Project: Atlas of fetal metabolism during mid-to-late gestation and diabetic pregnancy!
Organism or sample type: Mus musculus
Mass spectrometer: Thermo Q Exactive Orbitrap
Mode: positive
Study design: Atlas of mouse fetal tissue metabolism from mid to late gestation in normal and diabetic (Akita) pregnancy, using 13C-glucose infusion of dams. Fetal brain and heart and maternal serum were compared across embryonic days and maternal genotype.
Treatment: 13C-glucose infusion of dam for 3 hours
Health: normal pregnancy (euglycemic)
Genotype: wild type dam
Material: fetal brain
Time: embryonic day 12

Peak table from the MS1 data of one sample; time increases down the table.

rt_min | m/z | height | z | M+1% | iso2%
22.24 | 113.0597 | 4.0e3 | - | - | -
22.24 | 258.9278 | 3.6e3 | - | - | -
22.24 | 227.0617 | 3.5e3 | - | - | -
22.30 | 139.0175 | 1.3e5 | - | - | -
22.30 | 164.0664 | 1.2e5 | 1 | 5 | -
22.30 | 197.0163 | 8.3e4 | - | - | -
22.30 | 250.9933 | 3.8e4 | - | - | -
22.30 | 251.9772 | 2.4e4 | - | - | -
22.30 | 199.9954 | 1.6e4 | - | - | -
22.30 | 247.9820 | 1.2e4 | - | - | -
22.30 | 125.0377 | 1.0e4 | - | - | -
22.30 | 199.9794 | 1.0e4 | - | - | -
22.30 | 138.0702 | 8.1e3 | - | - | -
22.30 | 325.9593 | 7.2e3 | - | - | -
22.30 | 143.0299 | 6.7e3 | - | - | -
22.30 | 437.9232 | 6.7e3 | - | - | -
22.30 | 188.0239 | 6.5e3 | - | - | -
22.30 | 223.0498 | 6.2e3 | - | - | -
22.30 | 375.9238 | 5.9e3 | - | - | -
22.30 | 100.0245 | 5.3e3 | - | - | -
22.30 | 125.0192 | 5.1e3 | - | - | -
22.30 | 281.9695 | 5.0e3 | - | - | -
22.30 | 217.0062 | 5.0e3 | - | - | -
22.30 | 198.0160 | 4.6e3 | - | - | -
22.30 | 134.0445 | 4.4e3 | - | - | -
22.36 | 275.0899 | 1.7e4 | - | - | -
22.36 | 212.0745 | 1.7e4 | - | - | -
22.36 | 269.0035 | 1.6e4 | - | - | -
22.36 | 96.9575 | 1.4e4 | - | - | -
22.36 | 157.0280 | 1.2e4 | - | - | -
22.36 | 124.0410 | 9.1e3 | - | - | -
22.36 | 82.0141 | 5.5e3 | - | - | -
22.36 | 84.0447 | 5.0e3 | - | - | -
22.36 | 288.1946 | 4.4e3 | - | - | -
22.36 | 471.8814 | 4.1e3 | - | - | -
22.36 | 112.0757 | 3.7e3 | - | - | -
22.42 | 282.9719 | 1.4e4 | - | - | -
22.42 | 197.0085 | 1.0e4 | - | - | -
22.42 | 203.0058 | 6.7e3 | - | - | -
22.42 | 191.0269 | 5.7e3 | - | - | -
22.48 | 212.0804 | 2.1e4 | - | - | -
22.48 | 198.0965 | 1.3e4 | - | - | -
22.48 | 268.1028 | 7.0e3 | - | - | -
22.48 | 347.9800 | 5.4e3 | - | - | -
22.48 | 312.9988 | 4.4e3 | - | - | -
22.54 | 124.0966 | 2.3e4 | - | - | -
22.54 | 212.1716 | 1.1e4 | - | - | -
22.54 | 304.9537 | 4.2e3 | - | - | -
22.59 | 200.9315 | 9.1e3 | - | - | -
22.59 | 159.0072 | 7.3e3 | - | - | -
22.59 | 143.0481 | 6.5e3 | - | - | -
22.59 | 182.0284 | 6.3e3 | - | - | -
22.59 | 140.0208 | 5.9e3 | - | - | -
22.59 | 223.9854 | 5.5e3 | - | - | -
22.59 | 118.0525 | 5.3e3 | - | - | -
22.59 | 171.0536 | 4.6e3 | - | - | -
22.65 | 202.9211 | 4.7e4 | - | - | -
22.65 | 120.9721 | 4.3e4 | - | - | -
22.65 | 186.9435 | 4.3e4 | - | - | -
22.65 | 137.9835 | 4.1e4 | - | - | -
22.65 | 122.0062 | 3.8e4 | 1 | 12 | -
22.65 | 162.9286 | 3.7e4 | - | - | -
22.65 | 203.9552 | 2.7e4 | - | - | -
22.65 | 180.0439 | 2.7e4 | - | - | -
22.65 | 291.0674 | 1.9e4 | - | - | -
22.65 | 136.9494 | 1.9e4 | - | - | -
22.65 | 290.0335 | 1.8e4 | - | - | -
22.65 | 163.0324 | 1.4e4 | - | - | -
22.65 | 239.9632 | 1.1e4 | - | - | -
22.65 | 304.9356 | 7.8e3 | - | - | -
22.65 | 220.9187 | 6.3e3 | - | - | -
22.65 | 116.0018 | 6.1e3 | - | - | -
22.71 | 274.0559 | 2.3e4 | - | - | -
22.71 | 212.1237 | 1.8e4 | - | - | -
22.71 | 257.1519 | 1.6e4 | - | - | -
22.71 | 126.0524 | 1.4e4 | - | - | -
22.71 | 234.9172 | 1.3e4 | - | - | -
22.71 | 268.8923 | 1.2e4 | - | - | -
22.71 | 356.0044 | 1.2e4 | - | - | -
22.76 | 212.0099 | 5.4e4 | - | - | -
22.76 | 256.0580 | 4.1e4 | - | - | -
22.76 | 212.0328 | 1.7e4 | - | - | -
22.76 | 173.1280 | 1.5e4 | - | - | -
22.76 | 166.9745 | 1.2e4 | - | - | -
22.76 | 296.0503 | 9.8e3 | - | - | -
22.76 | 162.0755 | 8.3e3 | - | - | -
22.76 | 114.0549 | 8.2e3 | - | - | -
22.82 | 304.2471 | 4.3e4 | - | - | -
22.82 | 351.9359 | 3.8e4 | - | - | -
22.82 | 378.8991 | 2.3e4 | - | - | -
22.82 | 196.0799 | 2.2e4 | - | - | -
22.82 | 452.8797 | 1.6e4 | - | - | -
22.82 | 438.3772 | 1.5e4 | - | - | -
22.82 | 373.9436 | 1.3e4 | - | - | -
22.82 | 311.9437 | 8.6e3 | - | - | -
22.82 | 421.1719 | 8.0e3 | - | - | -
22.82 | 115.0753 | 6.7e3 | - | - | -
22.87 | 290.2678 | 1.7e5 | 1 | 16 | -
22.87 | 432.2364 | 1.1e5 | 1 | 25 | -
22.87 | 212.1768 | 8.4e4 | - | - | -
22.87 | 212.0138 | 8.0e4 | - | - | -
22.87 | 212.1272 | 7.6e4 | - | - | -
22.87 | 415.2099 | 6.2e4 | 1 | 25 | -
22.87 | 327.0067 | 5.2e4 | - | - | -
22.87 | 329.0038 | 4.8e4 | - | - | -
22.87 | 332.2781 | 4.4e4 | - | - | -
22.87 | 315.1571 | 3.9e4 | - | - | -
22.87 | 195.0873 | 3.9e4 | - | - | -
22.87 | 223.0957 | 3.7e4 | - | - | -
22.87 | 258.2418 | 3.5e4 | - | - | -
22.87 | 315.2517 | 3.5e4 | - | - | -
22.87 | 318.2990 | 3.3e4 | - | - | -
22.87 | 288.2522 | 3.0e4 | - | - | -
22.87 | 330.2160 | 2.8e4 | - | - | -
22.87 | 423.2474 | 2.6e4 | - | - | -
22.87 | 212.1080 | 2.4e4 | - | - | -
22.87 | 381.2958 | 2.2e4 | - | - | -
22.87 | 249.1845 | 2.1e4 | - | - | -
22.87 | 375.9358 | 2.1e4 | - | - | -
22.87 | 316.2833 | 2.0e4 | - | - | -
22.87 | 284.1957 | 1.8e4 | - | - | -
22.87 | 313.9820 | 1.8e4 | - | - | -
22.87 | 350.3250 | 1.7e4 | - | - | -
22.87 | 306.2989 | 1.6e4 | - | - | -
22.87 | 394.3513 | 1.6e4 | - | - | -
22.87 | 255.2311 | 1.6e4 | - | - | -
22.87 | 230.2104 | 1.6e4 | - | - | -
22.87 | 240.1699 | 1.5e4 | - | - | -
22.87 | 299.2569 | 1.4e4 | - | - | -
22.87 | 122.0811 | 1.4e4 | - | - | -
22.87 | 212.1109 | 1.4e4 | - | - | -
22.87 | 246.1953 | 1.4e4 | - | - | -
22.87 | 331.0008 | 1.3e4 | - | - | -
22.87 | 348.3092 | 1.3e4 | - | - | -
22.87 | 257.2212 | 1.3e4 | - | - | -
22.87 | 217.1789 | 1.3e4 | - | - | -
22.87 | 285.2159 | 1.2e4 | - | - | -
22.87 | 335.1563 | 1.2e4 | - | - | -
22.87 | 482.4032 | 1.2e4 | - | - | -
22.87 | 91.0545 | 1.1e4 | - | - | -
22.87 | 270.2782 | 1.1e4 | - | - | -
22.87 | 293.2212 | 1.0e4 | - | - | -
22.87 | 292.2834 | 1.0e4 | - | - | -
22.87 | 380.2994 | 9.7e3 | - | - | -
22.87 | 163.0749 | 9.5e3 | - | - | -
22.87 | 267.1708 | 9.5e3 | - | - | -
22.87 | 283.2622 | 9.5e3 | - | - | -
22.87 | 399.2489 | 9.3e3 | - | - | -
22.87 | 316.1868 | 9.3e3 | - | - | -
22.87 | 274.9305 | 8.8e3 | - | - | -
22.87 | 270.2417 | 8.6e3 | - | - | -
22.87 | 424.3614 | 8.5e3 | - | - | -
22.92 | 400.2426 | 1.9e5 | 1 | 21 | 4
22.92 | 149.0229 | 1.5e5 | 1 | 8 | -
22.92 | 447.9128 | 1.3e5 | - | - | -
22.92 | 250.1793 | 1.0e5 | 1 | 16 | -
22.92 | 449.9100 | 1.0e5 | - | - | -
22.92 | 430.8864 | 9.2e4 | - | - | -
22.92 | 278.2104 | 8.7e4 | 1 | 21 | -
22.92 | 158.1535 | 8.7e4 | - | - | -
22.92 | 212.0599 | 7.9e4 | - | - | -
22.92 | 432.8835 | 7.5e4 | - | - | -
22.92 | 212.0860 | 6.4e4 | - | - | -
22.92 | 445.9161 | 6.4e4 | - | - | -
22.92 | 272.2574 | 5.4e4 | - | - | -
22.92 | 112.0869 | 5.4e4 | - | - | -
22.92 | 205.0854 | 5.1e4 | - | - | -
22.92 | 330.1686 | 5.1e4 | - | - | -
22.92 | 200.1640 | 5.0e4 | - | - | -
22.92 | 428.8895 | 4.9e4 | - | - | -
22.92 | 451.9069 | 4.8e4 | - | - | -
22.92 | 405.1980 | 4.7e4 | 1 | 21 | -
22.92 | 295.2369 | 4.2e4 | - | - | -
22.92 | 190.0493 | 4.1e4 | - | - | -
22.92 | 214.1794 | 4.0e4 | - | - | -
22.92 | 224.2002 | 3.9e4 | - | - | -
22.92 | 244.2261 | 3.6e4 | - | - | -
22.92 | 300.2885 | 3.4e4 | - | - | -
22.92 | 406.2208 | 3.3e4 | 1 | 33 | -
22.92 | 434.8803 | 3.1e4 | - | - | -
22.92 | 258.2054 | 2.9e4 | - | - | -
22.92 | 211.1688 | 2.9e4 | - | - | -
22.92 | 256.2260 | 2.7e4 | - | - | -
22.92 | 222.1482 | 2.7e4 | - | - | -
22.92 | 227.2111 | 2.6e4 | - | - | -
22.92 | 353.2648 | 2.5e4 | - | - | -
22.92 | 370.2322 | 2.4e4 | - | - | -
22.92 | 267.2055 | 2.3e4 | - | - | -
22.92 | 177.0542 | 2.1e4 | - | - | -
22.92 | 216.1952 | 2.1e4 | - | - | -
22.92 | 310.2000 | 2.0e4 | - | - | -
22.92 | 198.1848 | 1.9e4 | - | - | -
22.92 | 261.1587 | 1.9e4 | - | - | -
22.92 | 219.0982 | 1.9e4 | - | - | -
22.92 | 177.1269 | 1.9e4 | - | - | -
22.92 | 262.2369 | 1.9e4 | - | - | -
22.92 | 166.0858 | 1.8e4 | - | - | -
22.92 | 376.3407 | 1.7e4 | - | - | -
22.92 | 161.0956 | 1.7e4 | - | - | -
22.92 | 242.2104 | 1.7e4 | - | - | -
22.92 | 227.1995 | 1.6e4 | - | - | -
22.92 | 91.0539 | 1.6e4 | - | - | -
22.92 | 184.1328 | 1.6e4 | - | - | -
22.92 | 174.1484 | 1.6e4 | - | - | -
22.92 | 162.1120 | 1.6e4 | - | - | -
22.92 | 286.2002 | 1.5e4 | - | - | -
22.92 | 268.1896 | 1.5e4 | - | - | -
22.92 | 370.9806 | 1.5e4 | - | - | -
22.92 | 269.1847 | 1.4e4 | - | - | -
22.92 | 193.1582 | 1.4e4 | - | - | -
22.92 | 545.9967 | 1.4e4 | - | - | -
22.92 | 328.2006 | 1.4e4 | - | - | -
22.92 | 240.1951 | 1.4e4 | - | - | -
22.92 | 453.9014 | 1.4e4 | - | - | -
22.92 | 294.2052 | 1.3e4 | - | - | -
22.92 | 243.1368 | 1.3e4 | - | - | -
22.92 | 236.1635 | 1.3e4 | - | - | -
22.92 | 232.1900 | 1.3e4 | - | - | -
22.92 | 201.1845 | 1.2e4 | - | - | -
22.92 | 286.2731 | 1.2e4 | - | - | -
22.92 | 336.3246 | 1.2e4 | - | - | -
22.92 | 253.1900 | 1.2e4 | - | - | -
22.92 | 223.1684 | 1.1e4 | - | - | -
22.92 | 201.1589 | 1.1e4 | - | - | -
22.92 | 154.1222 | 1.1e4 | - | - | -
22.92 | 234.1846 | 1.0e4 | - | - | -
22.92 | 147.1124 | 1.0e4 | - | - | -
22.92 | 160.1327 | 1.0e4 | - | - | -
22.92 | 179.1061 | 1.0e4 | - | - | -
22.92 | 331.2003 | 9.6e3 | - | - | -
22.92 | 188.1641 | 9.5e3 | - | - | -
22.92 | 221.0164 | 9.4e3 | - | - | -
22.92 | 251.1267 | 9.3e3 | - | - | -
22.92 | 171.0879 | 8.8e3 | - | - | -
22.92 | 541.0414 | 8.6e3 | - | - | -
22.92 | 171.1199 | 8.3e3 | - | - | -
22.92 | 224.1275 | 8.1e3 | - | - | -
22.92 | 135.0801 | 7.7e3 | - | - | -
22.92 | 242.1743 | 7.7e3 | - | - | -
22.92 | 175.1073 | 7.2e3 | - | - | -
22.98 | 338.3403 | 1.5e5 | 1 | 25 | -
22.98 | 249.1952 | 1.4e5 | 1 | 17 | -
22.98 | 238.1793 | 1.2e5 | 1 | 15 | -
22.98 | 256.2625 | 1.0e5 | 1 | 19 | -
22.98 | 117.0698 | 9.5e4 | - | - | -
22.98 | 383.2160 | 8.4e4 | 1 | 24 | -
22.98 | 236.0727 | 6.2e4 | - | - | -
22.98 | 210.1848 | 5.9e4 | - | - | -
22.98 | 200.2004 | 4.6e4 | - | - | -
22.98 | 172.1691 | 4.3e4 | - | - | -
22.98 | 220.1688 | 3.9e4 | - | - | -
22.98 | 186.1848 | 3.1e4 | - | - | -
22.98 | 231.1156 | 3.1e4 | - | - | -
22.98 | 225.1953 | 2.5e4 | - | - | -
22.98 | 242.2468 | 2.3e4 | - | - | -
22.98 | 297.1585 | 2.3e4 | - | - | -
22.98 | 214.2159 | 2.2e4 | - | - | -
22.98 | 223.1797 | 2.2e4 | - | - | -
22.98 | 680.4774 | 2.2e4 | 1 | 49 | -
22.98 | 400.8861 | 2.0e4 | - | - | -
22.98 | 194.1534 | 1.9e4 | - | - | -
22.98 | 396.9144 | 1.9e4 | - | - | -
22.98 | 186.1483 | 1.9e4 | - | - | -
22.98 | 353.2056 | 1.8e4 | - | - | -
22.98 | 284.2937 | 1.8e4 | - | - | -
22.98 | 226.1792 | 1.7e4 | - | - | -
22.98 | 241.0849 | 1.7e4 | - | - | -
22.98 | 355.3667 | 1.7e4 | - | - | -
22.98 | 251.1748 | 1.6e4 | - | - | -
22.98 | 219.0467 | 1.6e4 | - | - | -
22.98 | 165.1018 | 1.6e4 | - | - | -
22.98 | 318.9375 | 1.5e4 | - | - | -
22.98 | 230.1168 | 1.5e4 | - | - | -
22.98 | 222.1843 | 1.5e4 | - | - | -
22.98 | 156.1378 | 1.4e4 | - | - | -
22.98 | 182.1170 | 1.4e4 | - | - | -
22.98 | 170.1535 | 1.1e4 | - | - | -
22.98 | 213.1843 | 1.1e4 | - | - | -
22.98 | 263.2107 | 1.0e4 | - | - | -
22.98 | 146.1171 | 9.7e3 | - | - | -
22.98 | 445.1628 | 9.6e3 | - | - | -
22.98 | 147.0799 | 9.5e3 | - | - | -
22.98 | 178.1221 | 8.5e3 | - | - | -
22.98 | 104.0426 | 6.8e3 | - | - | -
23.04 | 169.1330 | 7.1e4 | - | - | -
23.04 | 188.9571 | 5.0e4 | - | - | -
23.04 | 190.9568 | 4.9e4 | - | - | -
23.04 | 181.1329 | 3.1e4 | - | - | -
23.04 | 151.0862 | 3.0e4 | - | - | -
23.04 | 180.1013 | 2.7e4 | - | - | -
23.04 | 236.2000 | 2.4e4 | - | - | -
23.04 | 250.9868 | 1.9e4 | - | - | -
23.04 | 391.9588 | 1.8e4 | - | - | -
23.04 | 212.1150 | 1.7e4 | - | - | -
23.04 | 144.1379 | 1.6e4 | - | - | -
23.04 | 212.0757 | 1.5e4 | - | - | -
23.04 | 162.0909 | 1.5e4 | - | - | -
23.04 | 433.3552 | 1.4e4 | - | - | -
23.04 | 226.1216 | 1.4e4 | - | - | -
23.04 | 166.1222 | 1.2e4 | - | - | -
23.04 | 247.1794 | 1.1e4 | - | - | -
23.04 | 168.1378 | 9.6e3 | - | - | -
23.04 | 179.1173 | 9.2e3 | - | - | -
23.04 | 204.1591 | 8.4e3 | - | - | -
23.04 | 208.9339 | 8.2e3 | - | - | -
23.04 | 164.1066 | 7.1e3 | - | - | -
23.04 | 257.0984 | 6.7e3 | - | - | -
23.10 | 220.1324 | 1.1e5 | 1 | 15 | -
23.10 | 202.1221 | 9.4e4 | - | - | -
23.10 | 181.1693 | 1.8e4 | - | - | -
23.10 | 195.1850 | 1.7e4 | - | - | -
23.10 | 313.3198 | 9.9e3 | - | - | -
23.10 | 614.5690 | 8.0e3 | - | - | -
23.15 | 212.0572 | 2.4e4 | - | - | -
23.15 | 158.0960 | 2.3e4 | - | - | -
23.15 | 226.1584 | 1.4e4 | - | - | -
23.15 | 147.0760 | 9.8e3 | - | - | -
23.15 | 139.1225 | 9.4e3 | - | - | -
23.15 | 308.0895 | 8.6e3 | - | - | -
23.15 | 219.1484 | 8.4e3 | - | - | -
23.15 | 132.0764 | 6.4e3 | - | - | -
23.15 | 285.2887 | 6.0e3 | - | - | -
23.15 | 137.0705 | 5.2e3 | - | - | -
23.21 | 246.2417 | 2.1e5 | 1 | 14 | -
23.21 | 218.2106 | 7.2e4 | 1 | 13 | -
23.21 | 122.0599 | 5.7e4 | - | - | -
23.21 | 144.0804 | 1.5e4 | - | - | -
23.21 | 195.1125 | 1.1e4 | - | - | -
23.21 | 186.9519 | 1.0e4 | - | - | -
23.21 | 234.0901 | 4.8e3 | - | - | -
23.21 | 104.0988 | 4.6e3 | - | - | -
23.27 | 184.1690 | 1.8e4 | - | - | -
23.27 | 138.0658 | 1.7e4 | - | - | -
23.27 | 171.1715 | 1.0e4 | - | - | -
23.27 | 142.0259 | 5.4e3 | - | - | -
23.27 | 240.0470 | 4.8e3 | - | - | -
23.27 | 112.0505 | 4.4e3 | - | - | -
23.33 | 147.0548 | 5.7e3 | - | - | -
23.40 | 85.0512 | 4.7e3 | - | - | -
23.45 | 170.9968 | 4.5e3 | - | - | -
23.45 | 371.0276 | 3.9e3 | - | - | -
23.51 | 178.9856 | 3.9e4 | - | - | -
23.51 | 151.0320 | 6.7e3 | - | - | -
23.51 | 298.3455 | 6.5e3 | - | - | -
23.51 | 270.3141 | 6.5e3 | - | - | -
23.51 | 183.0170 | 3.5e3 | - | - | -
23.57 | 198.0075 | 5.2e3 | - | - | -
23.57 | 642.5999 | 4.5e3 | - | - | -
23.57 | 183.9919 | 4.4e3 | - | - | -
23.63 | 212.0728 | 8.2e3 | - | - | -
23.63 | 202.9628 | 6.3e3 | - | - | -
23.70 | 390.9622 | 3.9e3 | - | - | -
23.75 | 216.9784 | 4.8e3 | - | - | -
23.75 | 287.2205 | 3.8e3 | - | - | -
23.75 | 164.1357 | 3.4e3 | - | - | -
23.82 | 200.9675 | 1.6e4 | - | - | -
23.82 | 298.2728 | 4.2e3 | - | - | -
23.88 | 242.2831 | 2.3e4 | 1 | 19 | -
23.88 | 180.9810 | 1.7e4 | - | - | -
23.88 | 196.0122 | 1.3e4 | - | - | -
23.88 | 169.0014 | 1.0e4 | - | - | -
23.88 | 188.9476 | 4.4e3 | - | - | -
23.88 | 513.9426 | 3.5e3 | - | - | -
23.88 | 452.3922 | 3.1e3 | - | - | -
23.93 | 193.0013 | 7.8e4 | 1 | 6 | 40
23.93 | 214.2520 | 1.8e4 | - | - | -
23.93 | 207.0169 | 1.1e4 | - | - | -
23.93 | 210.0277 | 1.1e4 | - | - | -
23.93 | 194.1534 | 8.8e3 | - | - | -
23.93 | 295.9714 | 6.6e3 | - | - | -
23.93 | 212.0238 | 5.2e3 | - | - | -
23.93 | 196.9944 | 4.9e3 | - | - | -
23.93 | 209.0121 | 4.3e3 | - | - | -
23.93 | 300.9269 | 4.3e3 | - | - | -
23.99 | 181.9964 | 9.5e3 | - | - | -
23.99 | 230.1297 | 4.8e3 | - | - | -
23.99 | 495.9322 | 4.0e3 | - | - | -
24.05 | 333.1879 | 3.6e3 | - | - | -
24.12 | 244.2624 | 4.4e3 | - | - | -
24.12 | 468.3870 | 2.8e3 | - | - | -
24.17 | 242.1741 | 3.7e3 | - | - | -
24.17 | 361.1740 | 3.6e3 | - | - | -
24.17 | 209.1936 | 3.6e3 | - | - | -
24.23 | 259.1893 | 3.5e3 | - | - | -
24.29 | 215.1382 | 3.3e3 | - | - | -
24.29 | 260.1481 | 3.2e3 | - | - | -
24.35 | 171.1199 | 6.6e3 | - | - | -
24.35 | 177.0852 | 4.7e3 | - | - | -
24.35 | 268.1894 | 3.7e3 | - | - | -
24.35 | 306.2986 | 3.5e3 | - | - | -
24.35 | 199.0961 | 3.3e3 | - | - | -
24.48 | 212.0614 | 8.2e3 | - | - | -
24.48 | 361.2105 | 3.6e3 | - | - | -
24.48 | 240.1221 | 3.4e3 | - | - | -
24.53 | 331.1718 | 4.1e3 | - | - | -
24.65 | 139.0749 | 3.0e3 | - | - | -
24.71 | 119.0854 | 3.8e3 | - | - | -
24.71 | 452.3928 | 3.7e3 | - | - | -
24.71 | 138.0909 | 3.6e3 | - | - | -
24.71 | 296.2570 | 3.5e3 | - | - | -
